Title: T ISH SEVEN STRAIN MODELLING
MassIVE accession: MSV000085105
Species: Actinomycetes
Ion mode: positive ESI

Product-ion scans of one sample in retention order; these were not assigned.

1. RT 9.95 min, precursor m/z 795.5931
vs, over 60%	795.596
w, up to 5%	793.588	793.407	792.634	791.640	565.230	447.303	412.916	381.250	311.295	309.276	303.235	283.260	229.210	228.203	227.200	173.127	142.937

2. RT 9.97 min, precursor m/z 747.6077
vs, over 60%	747.609
m, 5 to 25%	283.262
w, up to 5%	745.591	745.544	745.510	707.524	707.450	603.518	403.202	394.191	309.276	228.210	227.207	217.046	172.037	164.917	158.913	144.934

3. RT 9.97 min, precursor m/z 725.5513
vs, over 60%	725.550
w, up to 5%	723.601	722.600	721.600	656.988	603.499	327.321	316.144	311.293	309.299	284.270	283.268	258.116	231.024	227.200	164.921	163.148	144.097

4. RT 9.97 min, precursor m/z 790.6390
vs, over 60%	309.279	227.199
m, 5 to 25%	311.282	310.280	228.206	109.101
w, up to 5%	788.494	360.313	312.310	261.240	253.215	243.163	165.131	164.922	162.055	161.017	147.117	121.030

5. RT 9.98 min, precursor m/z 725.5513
vs, over 60%	725.553
w, up to 5%	723.594	722.592	685.429	632.517	561.448	469.298	465.357	443.292	400.961	309.278	289.171	231.083	228.201	164.926	164.017	142.936	135.119

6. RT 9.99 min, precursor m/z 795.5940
vs, over 60%	795.592
m, 5 to 25%	793.626	309.278	303.231	227.200
w, up to 5%	791.627	661.543	496.985	461.379	311.289	310.278	305.139	217.043	206.114	175.136	171.131	164.920	125.934

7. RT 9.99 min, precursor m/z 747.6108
vs, over 60%	747.609
m, 5 to 25%	745.581	310.281	309.277	284.268	283.257	227.200	194.998
w, up to 5%	678.568	522.396	513.386	255.225	247.209	217.049	213.147	201.165	179.182	177.070

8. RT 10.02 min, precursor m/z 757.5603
vs, over 60%	757.557
m, 5 to 25%	755.560	754.577	753.577	618.521	617.508	331.176
w, up to 5%	576.589	493.352	400.389	339.310	311.288	252.142	243.127	217.193	177.066	124.090	102.016

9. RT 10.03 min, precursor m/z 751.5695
vs, over 60%	751.568
m, 5 to 25%	749.619	748.615	747.616
w, up to 5%	665.556	625.471	562.185	352.803	310.296	309.283	303.227	283.263	281.241	256.910	228.205	227.198	189.049	164.149

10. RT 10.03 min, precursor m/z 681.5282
vs, over 60%	681.525
s, 25 to 60%	679.583
m, 5 to 25%	678.571
w, up to 5%	678.511	677.575	662.596	515.346	429.291	367.303	309.274	218.160	200.167	187.093	117.057

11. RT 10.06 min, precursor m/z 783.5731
vs, over 60%	783.575
s, 25 to 60%	781.617
m, 5 to 25%	780.621	779.592	643.527	132.073
w, up to 5%	781.682	781.235	647.533	571.189	483.365	335.247	311.286	283.260	214.151	205.047	184.072	147.003

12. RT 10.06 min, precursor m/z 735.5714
vs, over 60%	735.575	142.938
s, 25 to 60%	617.513
m, 5 to 25%	732.625	677.571	633.559	618.519	406.080	385.263	310.271	309.276	307.220	283.258	198.098	191.093	176.062	144.933	123.081

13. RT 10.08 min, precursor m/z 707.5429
vs, over 60%	707.543
s, 25 to 60%	705.598
w, up to 5%	704.596	551.326	507.377	495.265	425.295	383.025	309.275	304.244	283.256	280.263	239.124	228.203	227.203	161.131	127.145	111.116

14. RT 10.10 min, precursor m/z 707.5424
vs, over 60%	707.544
s, 25 to 60%	705.600
w, up to 5%	704.585	704.521	608.385	607.389	577.532	552.334	495.311	495.264	325.172	303.231	282.271	262.248	227.201	225.009	142.940	123.111

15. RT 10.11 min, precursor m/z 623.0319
vs, over 60%	623.034	540.009
s, 25 to 60%	558.012	477.988	475.996	455.989
m, 5 to 25%	541.010	457.980	415.970	414.969	413.975	393.965	371.968	351.960	331.955	309.949	289.942	287.941

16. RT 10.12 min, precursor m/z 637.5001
vs, over 60%	637.499
w, up to 5%	635.532	593.514	592.568	570.300	439.245	382.254	366.157	360.077	327.328	309.326	309.157	257.097	250.250	227.093	223.130	210.150	200.951

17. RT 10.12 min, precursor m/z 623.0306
vs, over 60%	623.035	540.004
s, 25 to 60%	558.020	477.993	415.968	393.968
m, 5 to 25%	541.007	475.994	455.980	413.977	351.951	333.950	331.953	329.957	290.936	287.942	274.928	272.975

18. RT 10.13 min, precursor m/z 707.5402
vs, over 60%	705.599
s, 25 to 60%	707.544
w, up to 5%	705.508	704.582	704.500	703.589	663.469	607.393	552.329	551.327	496.268	495.268	313.271	298.271	280.257	185.890	177.093	169.074

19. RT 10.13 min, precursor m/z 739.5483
vs, over 60%	739.553	142.939
s, 25 to 60%	617.512
m, 5 to 25%	737.583	737.456	736.611	736.550	735.572	644.524	643.516	601.395	413.206	309.280	295.214	273.002	215.091	195.004	160.951

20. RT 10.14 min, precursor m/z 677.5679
vs, over 60%	677.569
w, up to 5%	283.258

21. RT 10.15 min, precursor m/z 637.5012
vs, over 60%	637.497
m, 5 to 25%	580.509	466.461	368.826	311.302	310.307	295.193	284.264	256.894	233.077	158.969
w, up to 5%	469.216	367.080	359.025	259.172

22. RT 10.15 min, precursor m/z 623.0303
vs, over 60%	623.031	540.004
s, 25 to 60%	477.988	413.979
m, 5 to 25%	558.015	541.007	494.002	475.989	455.981	415.978	411.995	393.974	353.958	351.954	349.970	333.946	329.953	245.935

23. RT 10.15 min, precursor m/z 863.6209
vs, over 60%	863.622
m, 5 to 25%	860.653	859.662	817.416	643.505	626.478	563.907	434.958	399.174	331.185	327.220	317.984	284.272	283.276	270.898	202.183	171.138	162.058

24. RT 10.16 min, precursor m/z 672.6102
vs, over 60%	311.297	283.262
m, 5 to 25%	670.540	669.503	312.296	294.925	284.269	263.157	120.965
w, up to 5%	670.490	607.553	602.419	586.508	315.191	245.003	239.241	174.052	137.132

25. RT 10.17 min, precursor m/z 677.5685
vs, over 60%	677.570
w, up to 5%	677.717	677.660

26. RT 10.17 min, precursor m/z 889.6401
vs, over 60%	889.633
m, 5 to 25%	753.402	509.384	309.277	305.245	173.121
w, up to 5%	628.394	588.026	343.248	308.258	307.271	294.056	283.258	234.127	212.974	176.065	174.951	115.105

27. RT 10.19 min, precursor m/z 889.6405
vs, over 60%	889.641
m, 5 to 25%	887.644	827.468	609.410	606.985	503.300	481.033	435.204	412.161	407.049	310.270	309.296	309.270	307.261	273.017	209.998	177.011	152.055

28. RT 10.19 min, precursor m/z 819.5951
vs, over 60%	819.596
m, 5 to 25%	817.620	816.632	815.638	750.663	700.935	355.078	350.172	343.924	246.018	212.257	203.040	200.864	185.127	182.094	162.039	157.109	146.912

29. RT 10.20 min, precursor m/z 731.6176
vs, over 60%	731.620
m, 5 to 25%	729.562	728.572	727.560	598.412	577.180	459.953	361.017	311.281	310.275	256.097	226.955	219.914	176.064	169.119	164.916	149.138	137.095

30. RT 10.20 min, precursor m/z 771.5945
vs, over 60%	771.596
m, 5 to 25%	769.544	768.604	670.954	635.545	568.203	449.782	365.283	363.181	331.123	327.236	309.283	283.276	281.132	239.027	189.016	177.119	157.103

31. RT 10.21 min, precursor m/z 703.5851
vs, over 60%	703.585
m, 5 to 25%	701.572	701.536	495.264	309.281	123.114
w, up to 5%	701.483	701.387	671.543	607.397	311.302	310.291	283.269	249.146	243.038	190.901	154.985	140.975

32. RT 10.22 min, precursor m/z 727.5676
vs, over 60%	727.565
s, 25 to 60%	686.436	685.429
m, 5 to 25%	622.972	597.491	471.316	470.346	467.293	392.842	331.179	327.132	312.304	309.276	309.185	283.265	249.081	164.923	138.134

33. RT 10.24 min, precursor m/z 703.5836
vs, over 60%	703.582
s, 25 to 60%	607.396	551.331
m, 5 to 25%	701.539	701.473	664.457	663.466	552.316	495.266	439.206	309.266	283.266	244.055	142.939
w, up to 5%	511.422	423.431	284.267	175.017

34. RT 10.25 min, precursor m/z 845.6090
vs, over 60%	845.611
m, 5 to 25%	617.503	511.166	309.304	135.127
w, up to 5%	799.475	704.469	567.406	445.286	373.218	348.946	338.188	318.990	253.057	208.135	202.025	165.073	105.071

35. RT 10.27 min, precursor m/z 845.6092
vs, over 60%	845.608
m, 5 to 25%	843.569	763.479	681.413	664.547	637.439	594.986	462.882	415.285	397.164	366.995	309.267	297.073	287.091	267.231	173.133	162.085	140.063

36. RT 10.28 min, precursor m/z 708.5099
vs, over 60%	607.390	551.327	495.266
s, 25 to 60%	552.333	496.268
m, 5 to 25%	706.604	705.600	664.457	663.451	608.394	497.270	440.207	439.204	383.144
w, up to 5%	665.465	609.388	553.333

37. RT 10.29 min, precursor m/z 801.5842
vs, over 60%	801.586
m, 5 to 25%	733.619	619.018	142.938	133.089
w, up to 5%	633.496	630.542	375.218	359.024	312.309	311.216	301.180	283.263	262.244	241.041	191.103	184.075	120.089

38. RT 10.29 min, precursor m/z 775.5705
vs, over 60%	775.570
m, 5 to 25%	773.693	676.640	651.011	609.386	595.566	523.353	473.995	460.368	379.173	373.209	283.271	203.030	200.947	192.045	162.998	157.105	151.110

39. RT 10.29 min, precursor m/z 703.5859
vs, over 60%	703.583
m, 5 to 25%	701.489	587.521	559.443	551.318	533.298	495.259	439.198	423.187	421.282	393.294	355.069	309.278	293.095	283.262	268.814	153.052	133.086

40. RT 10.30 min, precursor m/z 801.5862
vs, over 60%	801.589
m, 5 to 25%	733.647	485.244	310.282	142.948	106.072
w, up to 5%	763.704	553.424	503.322	477.511	468.983	415.044	332.163	324.262	309.291	309.065	305.252	219.074

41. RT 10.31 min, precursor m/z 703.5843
vs, over 60%	703.577
m, 5 to 25%	701.575	701.485	701.384	663.449	634.513	633.498	551.312	532.994	487.338	449.317	311.299	310.285	309.286	233.114	183.100	142.935	129.986

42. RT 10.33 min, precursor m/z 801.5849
vs, over 60%	801.587
m, 5 to 25%	733.636	685.423	618.522	563.455	450.990	327.233	262.258	250.109	231.896	227.207	211.109	185.110	176.067	167.142	109.104
w, up to 5%	494.266	177.019

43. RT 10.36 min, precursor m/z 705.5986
vs, over 60%	705.599	703.582
s, 25 to 60%	663.455	551.331	495.263
m, 5 to 25%	703.404	641.449	639.558	608.395	607.401	552.315	540.958	439.201	409.395	341.219	320.940	268.065	173.157

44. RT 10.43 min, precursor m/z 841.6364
vs, over 60%	841.637
m, 5 to 25%	284.266	255.233	231.194
w, up to 5%	839.689	837.673	775.670	773.647	643.512	540.027	383.403	311.311	275.203	233.195	227.197	221.108	197.076	142.943

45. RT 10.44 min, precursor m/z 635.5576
vs, over 60%	635.559
m, 5 to 25%	633.550	379.283	311.303
w, up to 5%	633.317	632.441	591.439	491.309	347.263	311.145	269.812	265.133	247.073	242.943	234.180	219.203	197.081	176.073

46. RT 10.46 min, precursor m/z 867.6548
vs, over 60%	867.653
w, up to 5%	582.226	480.262	473.263	313.300	312.318	311.304	310.287	309.273	284.259	283.264	256.236	255.229	228.917	226.952	161.135	148.098	133.102

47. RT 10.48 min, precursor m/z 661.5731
vs, over 60%	661.574
w, up to 5%	532.990	495.273	439.200	379.278	374.253	342.967	321.252	307.283	290.005	287.149	247.167	241.077	239.207	218.005	190.902	125.079	123.040

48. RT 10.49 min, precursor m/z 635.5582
vs, over 60%	635.558
m, 5 to 25%	633.545
w, up to 5%	633.460	632.535	594.010	519.108	517.265	437.191	429.165	401.271	390.088	379.290	357.144	311.315	310.308	186.896	183.099	176.065

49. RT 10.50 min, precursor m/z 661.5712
vs, over 60%	661.572
m, 5 to 25%	263.085
w, up to 5%	659.573	659.479	657.463	616.980	590.480	526.044	438.249	390.268	379.292	357.165	310.270	304.075	279.110	218.014	209.077	143.155

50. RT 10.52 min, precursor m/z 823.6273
vs, over 60%	823.627
m, 5 to 25%	821.682	309.277
w, up to 5%	567.365	472.208	311.291	310.286	303.227	302.984	284.261	283.267	281.258	262.078	256.233	255.232	227.201	174.125	164.915

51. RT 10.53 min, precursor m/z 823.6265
vs, over 60%	823.627
w, up to 5%	821.687	820.564	797.549	646.540	590.336	437.434	311.291	310.288	309.286	303.231	281.247	256.226	256.020	255.229	177.122	162.056	95.084

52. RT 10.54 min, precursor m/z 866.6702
vs, over 60%	866.675
m, 5 to 25%	735.619	597.418	318.051	283.266	276.026	176.067
w, up to 5%	663.581	661.460	325.277	243.209	227.951	175.033	164.915

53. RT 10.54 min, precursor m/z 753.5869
vs, over 60%	753.586
w, up to 5%	751.547	606.429	497.332	419.313	363.299	303.221	284.266	283.263	269.253	265.100	256.228	255.232	204.061	202.058	176.067	163.145	142.941

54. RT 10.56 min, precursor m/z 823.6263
vs, over 60%	823.623
m, 5 to 25%	821.691	760.646	309.275	199.059
w, up to 5%	685.404	568.166	385.140	365.330	327.125	326.283	314.205	310.280	307.254	226.954	215.957	201.009	133.084

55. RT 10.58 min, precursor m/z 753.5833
vs, over 60%	753.584
w, up to 5%	749.595	663.450	615.503	587.535	448.295	352.008	327.157	284.270	283.260	283.111	259.059	257.237	256.237	195.004	133.083	112.057	109.101

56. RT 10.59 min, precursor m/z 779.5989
vs, over 60%	779.597
m, 5 to 25%	283.262
w, up to 5%	777.664	777.252	776.282	641.075	453.135	371.098	344.992	341.194	325.072	311.290	310.280	305.090	285.267	159.121	158.909	147.067

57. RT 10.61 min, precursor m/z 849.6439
vs, over 60%	849.644
m, 5 to 25%	847.614	807.000	679.010	615.493	566.354	395.177	351.991	311.291	283.255	282.247	247.057	227.070	213.075	211.144	171.064	155.100	134.018

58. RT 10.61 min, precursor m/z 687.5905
vs, over 60%	687.592
m, 5 to 25%	629.474	385.203	364.373	309.281	306.136
w, up to 5%	685.425	436.194	407.102	337.163	315.195	309.187	302.206	283.268	254.139	247.244	205.082	197.077

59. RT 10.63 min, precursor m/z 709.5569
vs, over 60%	709.559
m, 5 to 25%	663.453	551.325	495.265
w, up to 5%	707.593	705.179	625.015	609.384	607.399	552.331	481.352	310.282	269.243	268.060	257.231	255.232	189.014	165.082

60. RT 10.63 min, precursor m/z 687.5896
vs, over 60%	687.585
m, 5 to 25%	617.509	184.888
w, up to 5%	685.037	587.494	575.466	547.480	400.933	400.061	389.219	387.217	372.006	311.301	192.064	165.160	156.984	151.148	150.132

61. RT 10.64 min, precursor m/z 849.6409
vs, over 60%	849.645
m, 5 to 25%	847.702	705.495	533.010	516.999	481.349	472.962	309.283	283.260	282.246	281.241	263.249	258.995	253.089	213.218	205.044	191.063	176.067

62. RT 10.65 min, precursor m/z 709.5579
vs, over 60%	709.558
w, up to 5%	707.487	664.455	663.458	608.396	607.390	552.331	551.323	497.264	496.267	495.262	453.321	123.118

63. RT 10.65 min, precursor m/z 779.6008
vs, over 60%	779.600
m, 5 to 25%	632.526	602.018	509.378	497.011	367.196	343.216	316.167	310.285	283.261	267.014	239.090	237.144	215.997	191.102	159.118	158.968	131.070

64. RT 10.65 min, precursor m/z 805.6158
vs, over 60%	805.616
m, 5 to 25%	737.460	734.625	711.638	647.540	564.999	521.331	452.990	340.258	325.285	309.272	298.247	255.228	236.162	226.955	209.113	181.118	99.047

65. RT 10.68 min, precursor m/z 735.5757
vs, over 60%	735.577
w, up to 5%	733.643	687.391	615.324	474.386	458.967	434.252	391.352	327.044	309.283	281.254	255.249	255.227	226.949	191.074	142.945	133.088	99.043

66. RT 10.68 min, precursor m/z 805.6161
vs, over 60%	805.621
m, 5 to 25%	735.623	552.028	455.157	451.258	383.198	309.278	266.182	235.945	175.075
w, up to 5%	660.906	629.534	569.314	436.192	371.205	229.105	200.095	158.973

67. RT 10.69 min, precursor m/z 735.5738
vs, over 60%	735.574
w, up to 5%	733.635	733.568	733.516	449.711	348.250	335.204	325.264	311.288	309.281	284.257	255.226	203.148	158.958	151.069	142.939	126.065	125.129

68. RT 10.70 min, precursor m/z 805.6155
vs, over 60%	805.619
m, 5 to 25%	738.045	443.202	310.281	296.929	251.986	225.017	218.926	213.116	142.938	107.964
w, up to 5%	803.654	584.013	567.464	429.047	311.296	283.261	282.257

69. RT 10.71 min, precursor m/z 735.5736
vs, over 60%	735.575
w, up to 5%	733.509	733.448	666.584	665.588	548.466	481.350	480.010	479.306	429.169	352.217	237.124	233.073	231.182	197.981	181.022	136.113	134.021

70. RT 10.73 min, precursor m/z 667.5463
vs, over 60%	665.531
s, 25 to 60%	667.542
w, up to 5%	233.079

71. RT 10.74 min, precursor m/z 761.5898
vs, over 60%	761.590
m, 5 to 25%	311.292	309.283	198.973
w, up to 5%	629.449	530.981	377.207	337.117	312.305	284.259	283.272	281.248	239.041	233.073	200.863	200.110	170.966	142.938

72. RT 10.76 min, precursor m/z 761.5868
vs, over 60%	761.589
m, 5 to 25%	759.645	759.588	281.247	142.936
w, up to 5%	643.553	617.510	555.032	327.280	315.209	311.307	305.251	255.226	218.917	217.048	158.970	115.965	101.071

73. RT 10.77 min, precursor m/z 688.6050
vs, over 60%	283.263	255.228
s, 25 to 60%	686.439	311.293	309.288	213.049
m, 5 to 25%	565.019	519.279	433.258	385.051	376.179	312.294	303.223	298.030	271.818	207.067	199.007	188.007

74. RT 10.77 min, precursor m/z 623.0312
vs, over 60%	623.033	540.002
s, 25 to 60%	477.992	455.987	413.976	393.966
m, 5 to 25%	558.013	541.009	478.979	457.986	394.969	331.953	330.994	290.929	269.938	267.939	204.985	191.963
